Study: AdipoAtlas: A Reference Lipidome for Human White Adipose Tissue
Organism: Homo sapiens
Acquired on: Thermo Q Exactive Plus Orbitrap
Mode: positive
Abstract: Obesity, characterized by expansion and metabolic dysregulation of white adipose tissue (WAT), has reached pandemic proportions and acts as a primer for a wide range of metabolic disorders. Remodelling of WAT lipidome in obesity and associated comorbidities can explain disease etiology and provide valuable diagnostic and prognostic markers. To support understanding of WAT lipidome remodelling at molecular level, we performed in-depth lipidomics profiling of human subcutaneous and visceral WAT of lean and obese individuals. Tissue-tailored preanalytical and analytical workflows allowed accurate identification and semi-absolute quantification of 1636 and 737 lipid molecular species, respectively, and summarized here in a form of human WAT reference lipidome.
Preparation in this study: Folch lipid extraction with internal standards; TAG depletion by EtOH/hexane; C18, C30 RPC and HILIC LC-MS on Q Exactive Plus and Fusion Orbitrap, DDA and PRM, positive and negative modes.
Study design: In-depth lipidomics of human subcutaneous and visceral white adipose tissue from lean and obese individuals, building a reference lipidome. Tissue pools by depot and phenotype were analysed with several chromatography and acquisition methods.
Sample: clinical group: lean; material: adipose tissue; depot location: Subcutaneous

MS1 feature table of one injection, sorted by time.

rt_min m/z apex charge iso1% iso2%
5.55 792.025 2.9e5 - - -
5.55 198.997 2.4e5 - - -
5.56 452.278 1.9e6 2 46 -
5.56 742.984 4.0e5 - - -
5.57 399.358 1.9e6 1 23 -
5.59 778.009 7.2e5 2 52 -
5.59 399.395 4.7e5 1 26 -
5.60 743.957 3.1e5 - - -
5.61 298.150 1.7e6 1 14 -
5.61 303.105 1.1e6 1 13 -
5.62 744.459 2.8e5 - - -
5.63 214.084 4.8e5 - - -
5.64 214.095 3.8e5 - - -
5.65 438.298 1.6e6 1 26 -
5.65 554.328 3.9e5 - - -
5.65 661.528 3.2e5 - - -
5.66 524.350 3.3e5 - - -
5.67 158.154 1.5e6 1 10 -
5.69 421.259 6.8e5 2 41 -
5.70 371.363 7.8e5 1 22 -
5.70 158.118 2.7e5 - - -
5.71 393.309 5.0e5 1 25 -
5.72 445.288 2.5e6 2 41 -
5.74 194.054 1.1e6 1 8 95
5.74 151.098 4.0e5 - - -
5.74 526.293 3.9e5 1 34 -
5.74 453.281 2.9e5 - - -
5.75 214.084 4.7e5 - - -
5.75 217.089 4.1e5 - - -
5.75 232.120 3.9e5 - - -
5.77 777.508 8.6e5 - - -
5.77 524.685 3.1e5 - - -
5.77 202.180 3.1e5 - - -
5.77 524.275 2.8e5 - - -
5.78 742.482 1.1e6 - - -
5.78 170.129 5.2e5 - - -
5.78 791.523 4.0e5 - - -
5.78 153.114 3.7e5 - - -
5.78 443.273 2.7e5 2 44 -
5.79 317.259 2.9e5 - - -
5.81 672.453 8.0e5 1 43 -
5.81 265.195 3.3e5 - - -
5.81 216.094 3.1e5 - - -
5.81 489.777 2.8e5 2 43 -
5.82 214.095 4.1e5 - - -
5.82 504.308 3.3e5 - - -
5.83 763.492 2.4e6 1 38 -
5.83 482.324 1.2e6 - - -
5.83 224.128 9.4e5 1 12 -
5.83 800.023 5.2e5 2 68 -
5.83 264.196 2.4e5 2 49 -
5.84 543.313 4.7e5 1 24 -
5.84 235.175 3.1e5 - - -
5.84 444.266 2.5e5 - - -
5.84 548.704 2.4e5 - - -
5.85 244.180 3.3e5 2 49 -
5.86 753.613 6.7e5 1 47 -
5.86 465.778 3.5e5 - - -
5.87 209.040 5.8e5 - - -
5.87 446.291 2.8e5 - - -
5.87 266.018 2.8e5 - - -
5.87 361.012 2.4e5 - - -
5.87 548.369 2.4e5 - - -
5.87 763.994 2.0e6 - - -
5.87 480.309 1.4e6 1 27 -
5.87 474.793 1.1e6 - - -
5.87 203.032 8.5e5 - - -
5.87 262.060 7.7e5 - - -
5.87 210.134 5.0e5 - - -
5.87 381.251 4.4e5 - - -
5.87 285.026 4.3e5 - - -
5.87 240.232 3.9e5 - - -
5.87 539.360 3.4e5 - - -
5.87 515.675 3.3e5 - - -
5.87 244.049 2.9e5 - - -
5.87 156.981 2.7e5 - - -
5.87 483.328 2.6e5 - - -
5.87 509.335 2.5e5 1 27 -
5.88 365.278 1.3e6 1 24 -
5.89 286.310 4.2e5 1 20 -
5.89 214.095 4.0e5 - - -
5.89 203.023 2.9e5 - - -
5.90 764.997 3.2e5 - - -
5.91 515.341 5.7e5 - - -
5.91 813.537 3.0e5 2 100 -
5.93 201.072 1.2e6 - - -
5.93 478.293 1.2e6 - - -
5.95 474.291 2.1e6 1 16 -
5.95 479.296 3.5e5 - - -
5.96 161.968 8.1e5 - - -
5.97 176.023 1.7e6 - - -
5.97 184.145 5.7e5 - - -
5.97 324.207 2.7e5 - - -
5.98 487.299 2.5e6 2 51 -
5.98 454.293 8.0e5 1 26 -
5.98 163.098 2.9e5 - - -
5.99 785.505 1.4e6 2 75 -
5.99 496.304 7.1e5 2 58 -
6.00 214.084 3.8e5 - - -
6.00 876.684 2.7e5 1 59 -
